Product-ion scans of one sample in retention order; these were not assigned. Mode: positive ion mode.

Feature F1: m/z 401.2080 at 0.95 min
# TOP
401.2054
# HIGH
59.0627
# MID
88.1138, 366.3143
# LOW
341.0974, 240.1482, 319.1102, 89.1154, 296.9640, 383.2274, 383.3308, 341.2263, 383.3062, 340.1906, 319.1432

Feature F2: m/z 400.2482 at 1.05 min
# TOP
88.1122, 400.2526
# MID
382.3029, 318.1196, 365.3068, 347.2981, 233.1184, 383.2994
# LOW
299.1516, 383.2814, 275.2766, 365.2530

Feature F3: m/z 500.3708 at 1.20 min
# TOP
500.3710
# HIGH
102.1287
# LOW
399.2587, 374.9778, 60.0821, 465.3941, 442.3802, 88.1123, 101.1042

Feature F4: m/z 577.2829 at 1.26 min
# TOP
577.2906
# LOW
525.8912, 59.0627, 560.3969, 497.4091, 534.2339, 436.2481, 560.3720, 281.1681, 472.1781, 559.3689, 299.3141, 284.2348, 541.2331, 413.2633, 497.4267, 428.3022, 519.3553, 517.2405, 517.2747, 480.3824, 298.3075, 575.5459, 133.0878, 523.9151, 517.0532, 517.2012, 479.1820, 455.2028, 414.2926, 388.2838, 88.1165, 344.1892, 575.4528, 317.1063, 542.9175

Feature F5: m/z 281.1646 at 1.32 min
# TOP
151.0279, 150.0260
# HIGH
149.0236
# MID
281.1668, 207.0914, 206.0912
# LOW
121.0290

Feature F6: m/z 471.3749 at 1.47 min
# TOP
471.3698, 454.2486
# MID
453.3837, 88.1136, 113.0634, 131.0814, 263.0297, 208.1690, 181.1628, 59.0613, 145.1208
# LOW
226.1812

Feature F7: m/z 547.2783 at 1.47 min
# TOP
547.2762
# MID
530.3760, 59.0631, 184.0754
# LOW
292.2367, 403.2315, 291.2359, 404.2328, 529.3632, 165.0911, 185.0774, 177.1079, 121.0643, 404.2465, 133.0898, 450.4073, 529.3123, 247.2135, 486.3539, 135.0827, 248.2131, 89.0582, 529.3757, 290.2589

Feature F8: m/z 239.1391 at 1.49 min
# TOP
239.1369
# MID
163.0697, 197.0870, 155.0603, 127.0502, 105.0350, 110.0208, 221.1886, 84.0543, 77.0372, 221.1162, 128.0337, 59.0487
# LOW
82.0644, 117.0932, 197.1055, 84.0923, 93.0717, 155.0424, 84.0771, 138.0183, 98.9748, 211.1341, 170.0851, 155.0937, 149.1284, 138.0954, 181.1218, 154.0803

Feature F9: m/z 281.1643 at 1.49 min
# TOP
151.0267, 150.0262
# HIGH
149.0225, 281.1645
# MID
207.0911, 206.0874
# LOW
121.0286, 122.0322

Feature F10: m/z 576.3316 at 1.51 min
# TOP
576.3348, 496.4205
# HIGH
479.4023
# MID
518.3250, 88.1127, 459.2446, 149.0249, 298.3083, 279.1520, 280.1593
# LOW
413.2801, 455.2064, 281.1721, 185.0780, 280.2651, 479.3739

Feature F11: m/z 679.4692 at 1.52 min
# TOP
679.4771
# MID
662.4379, 496.4061, 602.3960, 184.0730
# LOW
401.2367, 661.4484, 478.3883, 661.4871, 619.2808, 544.3334, 518.3239, 662.4628, 602.3688, 133.0829, 125.0046

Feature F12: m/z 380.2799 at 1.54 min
# TOP
102.1278
# MID
380.2848, 251.0494, 363.3160, 149.0214, 251.0869, 345.1891
# LOW
264.2818, 279.1567

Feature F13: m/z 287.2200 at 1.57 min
# TOP
245.1523, 185.1129, 270.2731, 270.2532
# HIGH
203.1360, 269.1856, 143.0831, 111.1152, 59.0624, 199.1672, 227.1799, 69.0733, 270.1425, 269.2924, 230.1901
# MID
270.1814, 269.2634, 252.2045, 141.0936, 229.1559, 125.0897, 213.1208, 185.0942, 135.0824, 270.2243, 109.1025, 245.1694, 227.1444, 203.1509, 165.0932, 161.0953, 121.1028, 177.1643, 69.0675, 231.1344

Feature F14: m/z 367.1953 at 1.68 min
# TOP
367.1956
# HIGH
88.1130
# MID
89.1156
# LOW
322.3038, 349.3038, 231.0680

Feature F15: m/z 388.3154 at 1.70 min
# TOP
371.3155, 59.0627
# HIGH
129.0524, 371.2229, 307.2304, 339.2282
# MID
371.2381, 371.2057, 111.0437, 330.3149, 105.0689, 302.1404, 177.1085, 259.1544, 255.2249, 241.1839, 147.0653, 371.2657, 370.2357, 353.2991, 101.0609, 329.1859, 181.1985, 88.1171, 123.1195, 328.1714, 259.1816, 169.0905, 133.0811, 211.2104

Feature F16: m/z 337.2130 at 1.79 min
# TOP
59.0622, 337.2136
# MID
320.3027

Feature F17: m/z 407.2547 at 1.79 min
# TOP
347.1838, 155.0087, 129.1007
# HIGH
301.1461, 253.2531, 239.1527
# MID
59.0618, 278.1372, 349.2073, 67.0571, 57.0689, 98.9856, 84.0792, 133.0955, 389.3538, 345.2071
# LOW
55.0600

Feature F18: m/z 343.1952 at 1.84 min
# TOP
343.1948
# MID
282.2776, 302.1438, 326.3060
# LOW
301.1460, 326.1667, 308.2690, 193.0532, 325.1846, 240.2259, 105.0325, 59.0626, 326.1880, 163.0748, 284.1651

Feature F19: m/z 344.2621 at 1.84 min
# TOP
344.2609
# HIGH
327.0775
# MID
327.2378, 240.2682, 283.2820, 327.0043, 298.2598
# LOW
250.9982, 215.0220, 98.9829, 303.1527, 251.0470, 152.0636, 153.0653, 327.2005, 174.9949, 233.0303, 326.0390

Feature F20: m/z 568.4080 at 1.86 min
# TOP
510.3554
# MID
184.0726, 568.4093
# LOW
492.3475

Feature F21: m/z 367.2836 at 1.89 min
# TOP
367.2831
# MID
88.1126, 89.1175
# LOW
322.3110, 349.3124, 265.2650, 189.1290, 203.1422, 149.0229, 135.1089, 149.0584, 121.0959, 247.2442, 67.0589, 93.0701, 135.0797, 83.0891, 69.0713, 309.2699, 308.2877, 55.0544, 127.0828

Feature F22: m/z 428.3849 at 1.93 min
# TOP
59.0636, 309.2775
# HIGH
411.3148
# MID
209.1104, 393.3366, 369.2751, 85.0321, 393.3591, 327.0804, 393.2740, 347.3374, 323.1929, 271.1450
# LOW
121.0671, 105.0519, 411.2445, 411.3962, 393.2195

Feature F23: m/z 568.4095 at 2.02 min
# TOP
510.3557
# MID
568.4095, 184.0733, 492.3442

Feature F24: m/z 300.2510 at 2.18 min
# TOP
300.2537
# HIGH
282.2787, 283.2639
# MID
282.3143, 283.1801, 132.0646
# LOW
240.2683, 265.2546, 265.2151, 130.9378, 57.0745, 252.2699, 86.0620, 283.2255, 58.0687, 247.2406, 247.1738, 265.1732, 239.9985, 264.2739, 133.0856, 71.0883

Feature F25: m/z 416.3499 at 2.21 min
# TOP
416.3499
# HIGH
59.0633
# MID
296.1974, 297.2816, 356.2230
# LOW
295.1951, 399.3141, 399.3556, 381.3217, 399.3297

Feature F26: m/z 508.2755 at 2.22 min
# TOP
508.2773
# HIGH
447.2256
# MID
367.2844
# LOW
167.9790, 491.2941, 104.1097, 265.2460, 124.9400, 447.2560

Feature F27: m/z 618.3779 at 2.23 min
# TOP
618.3845
# MID
558.4503, 88.1128, 583.3896, 558.4267
# LOW
557.1359, 576.4470, 362.2282, 455.3366, 524.2441, 499.1671, 469.3512, 601.4261, 577.3148, 557.1629, 455.3171, 582.1798, 533.3488, 427.3242, 411.0619, 359.1803, 600.4902, 583.4200, 558.3836, 521.4482, 499.1844, 280.2285, 341.3108, 340.3232, 557.4494, 531.3036, 455.3744, 477.3533, 582.2172

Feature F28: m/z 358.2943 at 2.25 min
# TOP
341.0929
# MID
256.9604, 135.1150, 341.3046, 323.2918, 59.0635, 228.0945, 254.2891

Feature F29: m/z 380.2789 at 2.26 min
# TOP
380.2777
# HIGH
222.1461, 193.1431, 102.1283
# MID
238.1414, 251.0467, 378.2627, 279.2207, 334.2762, 250.1791, 221.1738, 164.1033, 81.0204
# LOW
363.3151, 178.1220, 94.0259, 232.0743, 136.0722, 149.0231, 150.0843, 220.1287, 221.1377, 220.1640, 150.0952, 288.2361

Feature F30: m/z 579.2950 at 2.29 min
# TOP
301.1414
# MID
579.2947, 301.2097

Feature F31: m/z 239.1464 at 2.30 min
# TOP
239.1432
# HIGH
163.0742
# MID
197.0957, 152.0690, 170.0801, 127.0527, 155.0508, 105.0311, 84.0815, 211.1479, 197.1389, 59.0529, 154.0812
# LOW
222.1473, 197.1145, 123.0785, 105.0383, 154.0929, 127.0935

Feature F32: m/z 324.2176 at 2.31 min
# TOP
149.0236, 279.1586
# HIGH
205.0818
# MID
223.1084, 282.1735, 223.0729, 306.2869, 289.1761, 306.2017, 113.0622, 231.1222, 289.1573, 307.2552, 306.2794, 296.3036, 279.0877
# LOW
81.0774

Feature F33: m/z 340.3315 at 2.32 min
# TOP
340.3341, 282.2787
# HIGH
59.0624
# MID
322.3025, 305.2429, 322.3367, 323.2871
# LOW
298.1335, 323.2107, 141.1242, 323.2572, 310.2780, 200.1669, 100.1103, 83.0882, 323.3022, 287.1444, 281.2766

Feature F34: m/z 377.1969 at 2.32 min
# TOP
295.1923, 377.2020
# HIGH
256.9637, 217.0530
# MID
317.1768, 261.0393, 360.3138, 336.2124, 319.1931, 360.1839
# LOW
160.9964, 59.0624, 342.2891, 316.9781

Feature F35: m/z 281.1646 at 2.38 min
# TOP
151.0277, 150.0255, 149.0227
# MID
281.1647, 207.0922, 206.0874
# LOW
122.0316

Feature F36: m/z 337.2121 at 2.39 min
# TOP
59.0631, 337.2158

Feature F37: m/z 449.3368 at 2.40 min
# TOP
449.3409
# HIGH
59.0620
# LOW
81.0706, 389.2309

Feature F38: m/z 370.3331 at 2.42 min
# TOP
370.3366
# HIGH
352.3578
# MID
353.3356, 335.2931, 353.2939
# LOW
324.3205, 310.2607, 324.3359, 283.2805, 353.2584, 353.3185, 149.1362, 311.2024, 282.3213, 59.0631, 88.1150, 335.2531, 227.1304, 282.2836, 282.3026, 95.0829, 149.0622, 296.3377

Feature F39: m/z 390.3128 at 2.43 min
# TOP
390.3139, 336.3318
# HIGH
319.3021
# MID
354.3342, 337.3019, 301.2860, 372.2924, 355.0779, 372.3146, 355.2389, 373.2086, 355.1826
# LOW
163.1561, 280.2622, 151.1538, 336.2966, 83.0933, 240.2320, 121.1016, 355.2974, 109.1026, 147.1175, 69.0730

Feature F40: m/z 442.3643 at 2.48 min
# TOP
322.2118
# HIGH
321.2120
# MID
382.2335, 407.3412, 59.0619, 407.2607, 309.2782, 407.3301, 389.3478
# LOW
425.3442, 327.2988

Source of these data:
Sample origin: Mus musculus
Study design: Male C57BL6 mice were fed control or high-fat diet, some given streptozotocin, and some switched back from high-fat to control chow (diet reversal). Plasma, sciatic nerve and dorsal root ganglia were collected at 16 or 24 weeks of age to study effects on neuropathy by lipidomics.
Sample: material: dorsal root ganglia; treatment: control diet; time: 24 weeks of age; strain: C57BL/6
Title: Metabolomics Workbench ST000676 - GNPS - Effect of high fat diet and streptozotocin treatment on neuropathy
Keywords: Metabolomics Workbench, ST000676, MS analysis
